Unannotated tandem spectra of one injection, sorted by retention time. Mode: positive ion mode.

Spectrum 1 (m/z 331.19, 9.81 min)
331.189 ... 100% | 313.179 ... 33% | 299.163 ... 23% | 285.184 ... 23% | 271.169 ... 25% | 253.158 ... 18% | 157.101 ... 18% | 119.085 ... 20% | 95.085 ... 18% | 81.070 ... 22%.

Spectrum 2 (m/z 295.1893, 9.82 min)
295.189 ... 22% | 263.163 ... 100% | 235.169 ... 11% | 207.101 ... 7% | 203.142 ... 8% | 175.111 ... 9% | 165.091 ... 6% | 161.096 ... 6% | 119.085 ... 5% | 99.044 ... 10%.

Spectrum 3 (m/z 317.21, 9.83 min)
317.211 ... 100% | 299.199 ... 47% | 299.163 ... 37% | 285.148 ... 62% | 271.169 ... 35% | 257.153 ... 44% | 159.116 ... 35% | 145.101 ... 36% | 119.085 ... 36% | 107.085 ... 36%.

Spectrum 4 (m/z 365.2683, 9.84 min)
185.132 ... 50% | 173.132 ... 74% | 159.117 ... 44% | 145.101 ... 43% | 131.085 ... 44% | 119.085 ... 55% | 109.101 ... 51% | 107.085 ... 45% | 97.101 ... 100% | 95.085 ... 48%.

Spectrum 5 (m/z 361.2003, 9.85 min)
361.199 ... 100% | 343.190 ... 26% | 329.174 ... 42% | 311.163 ... 23% | 301.178 ... 26% | 283.169 ... 27% | 269.153 ... 25% | 119.085 ... 24% | 107.085 ... 27% | 81.070 ... 25%.

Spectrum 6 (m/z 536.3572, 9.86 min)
536.357 ... 70% | 178.107 ... 6% | 132.102 ... 22% | 104.107 ... 100% | 86.096 ... 5%.

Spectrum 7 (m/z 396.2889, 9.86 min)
396.289 ... 97% | 378.278 ... 44% | 347.185 ... 33% | 136.075 ... 58% | 121.101 ... 32% | 107.085 ... 31% | 96.081 ... 100% | 94.065 ... 41% | 93.070 ... 36% | 81.070 ... 28%.

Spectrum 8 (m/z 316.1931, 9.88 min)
316.194 ... 5% | 270.188 ... 11% | 232.136 ... 52% | 215.110 ... 100% | 186.131 ... 26% | 169.104 ... 96% | 157.104 ... 6% | 135.117 ... 11% | 127.057 ... 9% | 102.091 ... 6%.

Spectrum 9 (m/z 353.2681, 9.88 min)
317.246 ... 74% | 287.236 ... 100% | 173.132 ... 78% | 159.116 ... 65% | 145.101 ... 73% | 133.101 ... 68% | 119.085 ... 96% | 109.101 ... 73% | 107.085 ... 78% | 95.085 ... 72%.

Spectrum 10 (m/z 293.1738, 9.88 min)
293.174 ... 12% | 261.148 ... 12% | 237.112 ... 100% | 233.153 ... 7% | 219.101 ... 13% | 209.117 ... 77% | 191.106 ... 27% | 181.049 ... 30% | 153.054 ... 17% | 111.044 ... 9%.

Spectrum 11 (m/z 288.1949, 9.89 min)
260.200 ... 24% | 242.190 ... 24% | 214.159 ... 4% | 200.143 ... 10% | 185.153 ... 9% | 167.143 ... 100% | 149.132 ... 5% | 125.096 ... 8% | 122.060 ... 4% | 104.049 ... 4%.

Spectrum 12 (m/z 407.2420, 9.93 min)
357.206 ... 100% | 161.096 ... 46% | 133.101 ... 47% | 119.085 ... 55% | 109.101 ... 47% | 109.065 ... 42% | 107.085 ... 53% | 95.085 ... 51% | 93.070 ... 43% | 81.070 ... 52%.

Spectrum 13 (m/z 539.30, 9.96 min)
159.117 ... 55% | 133.101 ... 75% | 131.085 ... 52% | 119.085 ... 76% | 107.085 ... 68% | 105.070 ... 65% | 95.085 ... 82% | 93.069 ... 61% | 91.054 ... 100% | 81.070 ... 69%.

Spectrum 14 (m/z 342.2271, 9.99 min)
325.201 ... 29% | 293.174 ... 64% | 279.195 ... 74% | 275.163 ... 100% | 257.152 ... 21% | 247.169 ... 31% | 229.158 ... 35% | 201.163 ... 16% | 149.096 ... 31% | 84.081 ... 64%.

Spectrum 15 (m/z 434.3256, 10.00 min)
434.326 ... 59% | 416.315 ... 22% | 398.305 ... 3% | 177.127 ... 3% | 112.112 ... 100% | 93.070 ... 3%.

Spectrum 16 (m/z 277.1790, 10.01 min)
277.179 ... 9% | 259.168 ... 7% | 245.153 ... 6% | 221.117 ... 51% | 217.158 ... 3% | 203.106 ... 21% | 199.148 ... 3% | 165.054 ... 100% | 147.044 ... 72% | 119.085 ... 3%.

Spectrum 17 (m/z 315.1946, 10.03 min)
315.194 ... 100% | 297.184 ... 26% | 283.165 ... 14% | 283.134 ... 15% | 255.137 ... 16% | 213.127 ... 15% | 119.085 ... 15% | 107.085 ... 19% | 105.070 ... 13% | 95.085 ... 13%.

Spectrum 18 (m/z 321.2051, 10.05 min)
321.205 ... 100% | 289.179 ... 16% | 263.163 ... 23% | 219.138 ... 51% | 191.143 ... 18% | 189.127 ... 15% | 165.091 ... 77% | 155.106 ... 58% | 113.096 ... 21% | 99.044 ... 27%.

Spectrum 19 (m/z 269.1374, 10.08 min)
237.112 ... 41% | 219.101 ... 3% | 213.111 ... 3% | 209.117 ... 100% | 191.106 ... 8% | 181.122 ... 4% | 181.049 ... 6% | 153.054 ... 14% | 115.039 ... 6% | 111.044 ... 9%.

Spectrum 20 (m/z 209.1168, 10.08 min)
209.117 ... 100% | 191.106 ... 31% | 181.122 ... 26% | 163.111 ... 15% | 153.054 ... 27% | 125.059 ... 18% | 121.101 ... 7% | 111.044 ... 26% | 109.028 ... 9% | 83.049 ... 13%.

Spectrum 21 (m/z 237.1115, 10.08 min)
237.110 ... 13% | 209.117 ... 100% | 191.106 ... 20% | 181.122 ... 9% | 181.049 ... 9% | 163.111 ... 7% | 153.054 ... 22% | 125.059 ... 6% | 111.044 ... 20% | 83.049 ... 6%.

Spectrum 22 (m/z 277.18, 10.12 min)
259.169 ... 22% | 245.153 ... 100% | 217.158 ... 59% | 203.142 ... 23% | 199.148 ... 49% | 189.091 ... 33% | 161.096 ... 34% | 157.101 ... 34% | 133.101 ... 23% | 119.085 ... 26%.

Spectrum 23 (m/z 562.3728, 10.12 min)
562.373 ... 80% | 178.107 ... 6% | 132.102 ... 21% | 104.107 ... 100% | 86.096 ... 4%.

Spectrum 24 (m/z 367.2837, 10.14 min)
159.117 ... 77% | 133.101 ... 79% | 121.101 ... 77% | 119.085 ... 100% | 109.101 ... 98% | 107.086 ... 100% | 105.070 ... 62% | 95.085 ... 76% | 93.070 ... 65% | 81.070 ... 82%.

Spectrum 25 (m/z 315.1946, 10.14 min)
315.194 ... 100% | 297.184 ... 39% | 283.169 ... 18% | 255.174 ... 14% | 255.137 ... 15% | 229.195 ... 19% | 223.112 ... 14% | 187.111 ... 32% | 119.085 ... 17% | 107.085 ... 18%.

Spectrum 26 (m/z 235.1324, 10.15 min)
235.132 ... 39% | 217.122 ... 100% | 175.148 ... 11% | 175.111 ... 14% | 175.075 ... 14% | 133.101 ... 10% | 133.065 ... 14% | 119.085 ... 10% | 105.070 ... 8% | 95.085 ... 9%.

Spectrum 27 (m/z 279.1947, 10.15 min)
279.195 ... 100% | 247.169 ... 96% | 229.158 ... 40% | 219.174 ... 51% | 205.158 ... 27% | 205.122 ... 22% | 201.164 ... 23% | 163.112 ... 23% | 159.117 ... 23% | 145.101 ... 31%.

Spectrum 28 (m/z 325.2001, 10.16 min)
293.175 ... 9% | 269.137 ... 18% | 237.112 ... 95% | 209.117 ... 100% | 191.106 ... 7% | 181.122 ... 4% | 181.049 ... 6% | 153.054 ... 9% | 115.039 ... 5% | 111.044 ... 5%.

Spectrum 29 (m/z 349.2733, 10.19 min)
317.174 ... 83% | 159.117 ... 78% | 145.101 ... 83% | 133.101 ... 79% | 121.101 ... 74% | 119.085 ... 96% | 109.101 ... 98% | 107.085 ... 94% | 95.085 ... 84% | 85.101 ... 100%.

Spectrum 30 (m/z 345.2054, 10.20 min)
345.205 ... 100% | 313.179 ... 50% | 285.184 ... 31% | 271.169 ... 33% | 207.100 ... 30% | 171.116 ... 31% | 157.101 ... 30% | 147.080 ... 31% | 109.101 ... 30% | 105.070 ... 32%.

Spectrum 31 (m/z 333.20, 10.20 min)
315.194 ... 77% | 301.178 ... 100% | 255.174 ... 58% | 159.117 ... 56% | 145.101 ... 56% | 109.101 ... 60% | 107.085 ... 61% | 95.085 ... 58% | 93.070 ... 56% | 81.070 ... 61%.

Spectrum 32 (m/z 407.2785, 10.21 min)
193.158 ... 42% | 159.117 ... 27% | 151.111 ... 25% | 123.117 ... 26% | 121.101 ... 26% | 109.101 ... 100% | 95.049 ... 39% | 93.070 ... 25% | 83.049 ... 42% | 81.070 ... 30%.

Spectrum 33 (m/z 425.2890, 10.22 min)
389.269 ... 65% | 321.206 ... 52% | 193.158 ... 34% | 159.117 ... 37% | 155.070 ... 51% | 121.101 ... 33% | 109.101 ... 100% | 95.049 ... 43% | 93.070 ... 31% | 83.049 ... 35%.

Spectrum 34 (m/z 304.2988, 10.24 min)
304.299 ... 100% | 212.237 ... 22% | 91.054 ... 36% | 80.049 ... 3%.

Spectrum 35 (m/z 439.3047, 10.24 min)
193.158 ... 17% | 169.086 ... 44% | 159.117 ... 23% | 137.059 ... 27% | 109.101 ... 100% | 109.065 ... 19% | 107.085 ... 17% | 95.049 ... 51% | 93.070 ... 17% | 81.070 ... 22%.

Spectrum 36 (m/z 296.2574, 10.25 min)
296.258 ... 19% | 279.231 ... 45% | 261.221 ... 14% | 183.138 ... 47% | 141.127 ... 100% | 139.111 ... 15% | 123.117 ... 22% | 121.101 ... 36% | 95.085 ... 16% | 81.070 ... 43%.

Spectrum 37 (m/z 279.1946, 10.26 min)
279.195 ... 12% | 247.169 ... 100% | 229.158 ... 19% | 219.174 ... 92% | 201.163 ... 17% | 159.117 ... 16% | 145.101 ... 16% | 107.085 ... 8% | 95.085 ... 11% | 81.070 ... 9%.

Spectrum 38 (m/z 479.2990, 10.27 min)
193.158 ... 43% | 159.116 ... 22% | 151.111 ... 21% | 145.101 ... 35% | 123.117 ... 26% | 109.101 ... 100% | 107.085 ... 21% | 93.070 ... 23% | 83.049 ... 42% | 81.070 ... 24%.

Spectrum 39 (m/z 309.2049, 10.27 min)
253.143 ... 18% | 221.117 ... 96% | 203.106 ... 14% | 193.122 ... 18% | 175.111 ... 39% | 165.054 ... 13% | 161.096 ... 13% | 115.039 ... 100% | 87.044 ... 18% | 85.028 ... 99%.

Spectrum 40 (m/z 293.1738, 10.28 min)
293.175 ... 10% | 275.200 ... 8% | 261.149 ... 14% | 233.153 ... 10% | 219.138 ... 100% | 177.091 ... 10% | 121.065 ... 13% | 107.085 ... 10% | 95.085 ... 8% | 85.065 ... 9%.

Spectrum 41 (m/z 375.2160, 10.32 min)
375.214 ... 100% | 343.189 ... 51% | 187.112 ... 85% | 137.096 ... 50% | 121.101 ... 48% | 119.085 ... 43% | 107.085 ... 48% | 105.070 ... 42% | 95.085 ... 52% | 81.070 ... 50%.

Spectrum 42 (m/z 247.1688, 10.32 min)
247.169 ... 100% | 219.174 ... 11% | 205.122 ... 14% | 201.163 ... 37% | 191.106 ... 25% | 159.117 ... 48% | 145.101 ... 50% | 131.085 ... 13% | 124.087 ... 11% | 119.085 ... 9%.

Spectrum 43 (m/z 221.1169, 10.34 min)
221.117 ... 65% | 203.106 ... 21% | 193.122 ... 4% | 179.106 ... 65% | 175.111 ... 24% | 165.054 ... 78% | 161.096 ... 100% | 137.059 ... 12% | 133.101 ... 4% | 105.070 ... 3%.

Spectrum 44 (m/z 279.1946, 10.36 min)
279.195 ... 16% | 247.169 ... 100% | 219.173 ... 17% | 201.163 ... 26% | 191.106 ... 18% | 159.117 ... 28% | 149.023 ... 16% | 145.101 ... 28% | 107.085 ... 14% | 81.070 ... 16%.

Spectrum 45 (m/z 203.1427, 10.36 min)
203.143 ... 100% | 185.132 ... 32% | 170.109 ... 13% | 161.132 ... 2% | 161.096 ... 1% | 159.117 ... 1% | 157.101 ... 6% | 145.101 ... 1% | 143.085 ... 1% | 119.085 ... 3%.

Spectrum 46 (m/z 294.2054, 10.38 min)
277.179 ... 4% | 221.117 ... 100% | 203.106 ... 40% | 179.106 ... 9% | 175.111 ... 9% | 165.054 ... 17% | 161.096 ... 32%.

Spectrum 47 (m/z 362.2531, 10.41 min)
331.211 ... 16% | 185.153 ... 25% | 161.081 ... 43% | 153.127 ... 35% | 143.070 ... 52% | 135.117 ... 21% | 129.054 ... 37% | 115.075 ... 38% | 111.044 ... 100% | 101.060 ... 19%.

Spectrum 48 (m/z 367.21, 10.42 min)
367.209 ... 100% | 159.117 ... 8% | 145.101 ... 11% | 133.101 ... 8% | 121.101 ... 10% | 109.101 ... 9% | 107.085 ... 10% | 95.085 ... 12% | 93.070 ... 8% | 81.070 ... 9%.

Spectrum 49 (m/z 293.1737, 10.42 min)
293.174 ... 100% | 251.127 ... 7% | 237.112 ... 98% | 219.101 ... 9% | 209.117 ... 38% | 195.101 ... 5% | 191.106 ... 12% | 181.049 ... 30% | 153.054 ... 12% | 111.044 ... 7%.

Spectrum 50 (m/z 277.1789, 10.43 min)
277.179 ... 95% | 245.153 ... 3% | 235.169 ... 100% | 221.117 ... 3% | 219.138 ... 3% | 217.159 ... 2% | 203.106 ... 3% | 179.106 ... 14% | 165.054 ... 3% | 161.096 ... 5%.

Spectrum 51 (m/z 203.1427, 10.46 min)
203.143 ... 100% | 185.132 ... 29% | 170.109 ... 11% | 161.132 ... 3% | 161.096 ... 6% | 159.117 ... 2% | 157.101 ... 6% | 145.101 ... 2% | 133.101 ... 2% | 119.085 ... 4%.

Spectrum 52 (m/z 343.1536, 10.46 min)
311.163 ... 83% | 283.168 ... 5% | 241.122 ... 100% | 231.137 ... 14% | 163.075 ... 42% | 129.054 ... 71% | 105.033 ... 29% | 101.060 ... 15% | 95.085 ... 5% | 81.070 ... 6%.

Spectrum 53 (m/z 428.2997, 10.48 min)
133.101 ... 74% | 121.101 ... 67% | 119.085 ... 62% | 109.101 ... 83% | 107.085 ... 89% | 105.070 ... 79% | 95.085 ... 76% | 93.070 ... 62% | 85.028 ... 100% | 81.070 ... 98%.

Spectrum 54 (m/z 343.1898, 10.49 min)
343.188 ... 33% | 311.163 ... 100% | 241.122 ... 88% | 163.075 ... 32% | 129.054 ... 76% | 119.085 ... 13% | 105.033 ... 21% | 101.060 ... 19% | 95.085 ... 15% | 81.070 ... 16%.

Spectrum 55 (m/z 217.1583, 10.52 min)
217.158 ... 100% | 199.148 ... 19% | 184.124 ... 13% | 175.148 ... 5% | 175.112 ... 4% | 171.116 ... 6% | 161.096 ... 3% | 159.116 ... 3% | 157.101 ... 4% | 133.101 ... 6%.

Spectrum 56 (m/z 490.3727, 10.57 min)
490.373 ... 95% | 132.102 ... 20% | 104.107 ... 100% | 86.096 ... 3%.

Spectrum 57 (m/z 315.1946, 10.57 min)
315.195 ... 100% | 283.169 ... 31% | 255.174 ... 12% | 185.095 ... 14% | 171.117 ... 12% | 157.101 ... 11% | 151.075 ... 13% | 145.101 ... 12% | 107.085 ... 19% | 81.070 ... 10%.

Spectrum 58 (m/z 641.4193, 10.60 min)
641.411 ... 75% | 549.357 ... 100% | 221.153 ... 67% | 215.142 ... 69% | 165.091 ... 72% | 157.101 ... 79% | 149.096 ... 74% | 121.101 ... 65% | 119.085 ... 66% | 107.085 ... 63%.

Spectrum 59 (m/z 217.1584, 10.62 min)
217.158 ... 100% | 199.148 ... 14% | 175.148 ... 3% | 171.117 ... 16% | 170.109 ... 3% | 161.096 ... 2% | 159.117 ... 2% | 157.101 ... 5% | 133.101 ... 4% | 119.085 ... 2%.

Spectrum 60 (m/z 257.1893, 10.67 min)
257.189 ... 64% | 215.179 ... 24% | 173.132 ... 100% | 161.132 ... 20% | 145.101 ... 37% | 135.116 ... 44% | 133.101 ... 40% | 131.085 ... 48% | 123.080 ... 23% | 105.070 ... 23%.

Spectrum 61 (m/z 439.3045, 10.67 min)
169.086 ... 35% | 159.116 ... 18% | 137.059 ... 24% | 121.101 ... 17% | 109.101 ... 100% | 109.065 ... 20% | 107.085 ... 22% | 95.049 ... 45% | 93.070 ... 20% | 81.070 ... 26%.

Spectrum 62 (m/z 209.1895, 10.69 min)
209.190 ... 100% | 139.111 ... 5% | 121.101 ... 6% | 113.096 ... 21% | 111.080 ... 23% | 107.085 ... 10% | 95.085 ... 40% | 93.070 ... 6% | 85.101 ... 20% | 81.070 ... 5%.

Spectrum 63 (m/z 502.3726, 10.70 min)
485.347 ... 26% | 359.206 ... 43% | 291.231 ... 36% | 247.205 ... 24% | 165.091 ... 47% | 147.080 ... 18% | 133.086 ... 74% | 121.064 ... 55% | 89.060 ... 100% | 85.101 ... 28%.

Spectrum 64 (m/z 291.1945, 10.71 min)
291.193 ... 4% | 276.150 ... 8% | 261.127 ... 6% | 259.169 ... 47% | 249.184 ... 6% | 235.132 ... 48% | 203.106 ... 100% | 179.070 ... 49% | 147.044 ... 64% | 95.086 ... 3%.

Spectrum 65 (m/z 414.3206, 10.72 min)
297.297 ... 43% | 271.153 ... 100% | 209.116 ... 12% | 165.091 ... 50% | 133.086 ... 26% | 121.064 ... 83% | 99.044 ... 15% | 93.070 ... 11% | 89.060 ... 52% | 85.101 ... 20%.

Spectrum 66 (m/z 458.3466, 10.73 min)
440.240 ... 32% | 315.179 ... 93% | 165.091 ... 59% | 133.086 ... 67% | 121.065 ... 100% | 109.101 ... 31% | 95.085 ... 30% | 93.070 ... 31% | 89.060 ... 87% | 81.070 ... 30%.

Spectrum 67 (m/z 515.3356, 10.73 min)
515.340 ... 93% | 497.328 ... 10% | 459.273 ... 100% | 441.263 ... 28% | 423.252 ... 21% | 403.211 ... 9% | 397.273 ... 9% | 367.190 ... 22% | 357.206 ... 13% | 339.194 ... 11%.

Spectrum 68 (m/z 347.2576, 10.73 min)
329.247 ... 39% | 315.195 ... 46% | 171.116 ... 36% | 159.117 ... 67% | 109.101 ... 100% | 107.085 ... 47% | 97.101 ... 37% | 95.085 ... 41% | 93.070 ... 37% | 81.070 ... 49%.

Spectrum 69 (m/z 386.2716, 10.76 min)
280.263 ... 72% | 263.236 ... 100% | 245.226 ... 87% | 133.101 ... 40% | 121.101 ... 37% | 109.101 ... 68% | 99.044 ... 49% | 95.085 ... 91% | 83.086 ... 42% | 81.070 ... 82%.

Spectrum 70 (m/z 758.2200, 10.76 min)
415.036 ... 14% | 359.028 ... 36% | 355.070 ... 13% | 344.976 ... 18% | 299.061 ... 100% | 239.094 ... 23% | 225.043 ... 19% | 167.055 ... 36% | 149.045 ... 17% | 91.057 ... 26%.

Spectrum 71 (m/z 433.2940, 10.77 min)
175.148 ... 9% | 143.070 ... 100% | 135.117 ... 9% | 125.060 ... 19% | 119.085 ... 8% | 107.085 ... 8% | 97.065 ... 14% | 95.085 ... 10% | 83.049 ... 23% | 81.070 ... 9%.

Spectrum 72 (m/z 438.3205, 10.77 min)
438.322 ... 52% | 420.310 ... 100% | 402.300 ... 42% | 343.263 ... 43% | 227.200 ... 65% | 121.101 ... 39% | 107.085 ... 36% | 103.039 ... 44% | 95.085 ... 43% | 81.070 ... 38%.

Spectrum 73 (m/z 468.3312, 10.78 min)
433.294 ... 58% | 283.174 ... 10% | 175.148 ... 10% | 143.070 ... 100% | 135.117 ... 9% | 133.086 ... 12% | 125.059 ... 16% | 97.065 ... 9% | 89.060 ... 18% | 83.049 ... 15%.

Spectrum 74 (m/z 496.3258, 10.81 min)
478.315 ... 100% | 343.263 ... 55% | 241.215 ... 59% | 161.132 ... 58% | 143.070 ... 92% | 133.101 ... 61% | 121.101 ... 61% | 107.085 ... 57% | 95.085 ... 75% | 81.070 ... 74%.

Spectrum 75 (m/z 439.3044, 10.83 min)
193.158 ... 17% | 169.086 ... 40% | 159.116 ... 16% | 141.091 ... 13% | 137.059 ... 24% | 109.101 ... 100% | 109.065 ... 18% | 95.049 ... 47% | 93.070 ... 16% | 81.070 ... 20%.

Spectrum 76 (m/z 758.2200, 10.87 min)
415.036 ... 13% | 359.028 ... 38% | 355.069 ... 13% | 344.976 ... 17% | 299.061 ... 100% | 239.094 ... 22% | 225.043 ... 19% | 167.055 ... 31% | 149.044 ... 15% | 91.057 ... 29%.

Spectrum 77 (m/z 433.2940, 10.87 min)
433.288 ... 21% | 143.070 ... 100% | 125.060 ... 19% | 121.101 ... 17% | 119.086 ... 14% | 109.101 ... 18% | 107.085 ... 20% | 95.085 ... 19% | 83.049 ... 24% | 81.070 ... 20%.

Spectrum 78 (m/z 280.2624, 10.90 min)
280.262 ... 69% | 263.236 ... 100% | 245.226 ... 81% | 147.116 ... 30% | 133.101 ... 34% | 109.101 ... 63% | 97.101 ... 38% | 95.085 ... 100% | 83.085 ... 52% | 81.070 ... 90%.

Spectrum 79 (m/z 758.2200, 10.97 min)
415.036 ... 15% | 359.028 ... 39% | 355.069 ... 15% | 344.976 ... 15% | 299.061 ... 100% | 239.095 ... 24% | 225.043 ... 19% | 167.055 ... 34% | 149.045 ... 17% | 91.057 ... 31%.

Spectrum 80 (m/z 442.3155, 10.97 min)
299.148 ... 16% | 291.232 ... 7% | 247.205 ... 4% | 165.091 ... 11% | 161.080 ... 4% | 121.065 ... 12% | 117.054 ... 100% | 93.070 ... 4% | 87.044 ... 7% | 85.101 ... 9%.

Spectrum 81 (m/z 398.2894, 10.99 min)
255.122 ... 32% | 177.091 ... 11% | 165.090 ... 3% | 149.096 ... 10% | 135.080 ... 4% | 133.065 ... 5% | 121.101 ... 2% | 121.065 ... 7% | 117.054 ... 100% | 85.101 ... 14%.

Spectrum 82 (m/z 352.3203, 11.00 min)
352.323 ... 19% | 335.294 ... 100% | 317.281 ... 18% | 123.117 ... 19% | 121.101 ... 16% | 109.101 ... 33% | 97.101 ... 15% | 95.085 ... 62% | 83.085 ... 19% | 81.070 ... 57%.

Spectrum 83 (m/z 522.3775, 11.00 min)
522.379 ... 100% | 504.368 ... 31% | 145.101 ... 13% | 133.101 ... 13% | 131.085 ... 14% | 119.086 ... 14% | 107.085 ... 12% | 95.085 ... 15% | 93.070 ... 12% | 81.070 ... 14%.

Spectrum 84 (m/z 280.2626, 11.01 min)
280.262 ... 49% | 263.236 ... 59% | 245.226 ... 64% | 133.101 ... 38% | 123.117 ... 38% | 109.101 ... 69% | 97.101 ... 34% | 95.085 ... 100% | 83.085 ... 56% | 81.070 ... 92%.

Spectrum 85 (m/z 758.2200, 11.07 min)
415.036 ... 12% | 359.028 ... 39% | 344.976 ... 19% | 299.061 ... 100% | 285.009 ... 13% | 239.095 ... 25% | 225.043 ... 23% | 167.055 ... 40% | 149.045 ... 18% | 91.057 ... 34%.

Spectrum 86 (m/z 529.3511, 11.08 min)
529.352 ... 75% | 473.289 ... 66% | 409.273 ... 63% | 395.257 ... 93% | 339.195 ... 100% | 311.200 ... 52% | 283.132 ... 84% | 255.137 ... 65% | 227.070 ... 78% | 199.075 ... 96%.

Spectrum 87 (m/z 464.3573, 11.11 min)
461.956 ... 7% | 171.138 ... 100% | 145.101 ... 11% | 121.101 ... 12% | 111.080 ... 35% | 109.101 ... 25% | 107.086 ... 9% | 95.085 ... 10% | 83.085 ... 11% | 81.070 ... 12%.

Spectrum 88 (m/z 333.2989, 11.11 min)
301.216 ... 3% | 151.096 ... 32% | 133.086 ... 23% | 107.070 ... 5% | 97.101 ... 2% | 89.060 ... 100% | 85.101 ... 20% | 83.085 ... 3%.

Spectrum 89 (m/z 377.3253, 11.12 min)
377.324 ... 4% | 195.122 ... 23% | 177.112 ... 8% | 133.086 ... 45% | 123.117 ... 4% | 107.070 ... 4% | 97.101 ... 4% | 95.086 ... 4% | 89.060 ... 100% | 85.101 ... 10%.

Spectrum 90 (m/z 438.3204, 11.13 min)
403.282 ... 14% | 253.143 ... 17% | 227.200 ... 13% | 193.158 ... 14% | 169.086 ... 34% | 137.059 ... 20% | 133.086 ... 15% | 109.101 ... 100% | 95.049 ... 32% | 89.060 ... 20%.

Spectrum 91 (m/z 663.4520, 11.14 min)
663.450 ... 7% | 607.391 ... 24% | 603.213 ... 2% | 551.328 ... 50% | 495.265 ... 100% | 439.202 ... 62% | 383.140 ... 57% | 327.077 ... 31% | 203.141 ... 2%.

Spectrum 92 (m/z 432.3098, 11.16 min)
432.310 ... 71% | 414.300 ... 100% | 396.289 ... 22% | 192.138 ... 10% | 179.143 ... 12% | 151.112 ... 11% | 147.080 ... 15% | 121.101 ... 14% | 109.101 ... 19% | 98.096 ... 12%.

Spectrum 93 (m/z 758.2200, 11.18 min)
415.036 ... 14% | 359.028 ... 37% | 355.069 ... 14% | 344.976 ... 15% | 299.061 ... 100% | 239.095 ... 25% | 225.043 ... 21% | 167.055 ... 35% | 149.045 ... 16% | 91.057 ... 29%.

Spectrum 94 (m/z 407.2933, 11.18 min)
407.295 ... 100% | 389.283 ... 35% | 265.157 ... 27% | 237.128 ... 13% | 199.112 ... 37% | 173.096 ... 72% | 171.080 ... 17% | 109.101 ... 17% | 83.085 ... 15% | 81.070 ... 18%.

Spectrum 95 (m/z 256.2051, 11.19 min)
256.205 ... 40% | 172.112 ... 5% | 163.148 ... 26% | 151.148 ... 6% | 121.101 ... 14% | 107.085 ... 9% | 106.065 ... 100% | 93.070 ... 9% | 89.060 ... 4%.

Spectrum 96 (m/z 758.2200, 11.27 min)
415.036 ... 15% | 359.028 ... 38% | 355.069 ... 14% | 344.976 ... 15% | 299.061 ... 100% | 239.094 ... 23% | 225.042 ... 19% | 167.055 ... 33% | 149.045 ... 16% | 91.057 ... 28%.

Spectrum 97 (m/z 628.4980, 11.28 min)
611.469 ... 8% | 329.302 ... 3% | 285.278 ... 3% | 221.138 ... 3% | 177.112 ... 13% | 133.086 ... 57% | 117.091 ... 9% | 97.101 ... 4% | 89.060 ... 100% | 85.101 ... 19%.

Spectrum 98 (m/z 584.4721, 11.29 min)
567.447 ... 10% | 371.229 ... 7% | 285.277 ... 8% | 177.112 ... 21% | 133.086 ... 63% | 117.091 ... 7% | 97.101 ... 7% | 89.060 ... 100% | 87.044 ... 5% | 85.101 ... 15%.

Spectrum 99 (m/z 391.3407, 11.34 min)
391.344 ... 7% | 265.158 ... 11% | 195.122 ... 25% | 177.111 ... 5% | 151.096 ... 5% | 133.086 ... 38% | 99.080 ... 11% | 89.060 ... 100% | 85.101 ... 15% | 81.070 ... 17%.

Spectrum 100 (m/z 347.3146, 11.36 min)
151.096 ... 32% | 133.086 ... 17% | 107.070 ... 3% | 97.101 ... 3% | 89.060 ... 100% | 85.101 ... 17%.
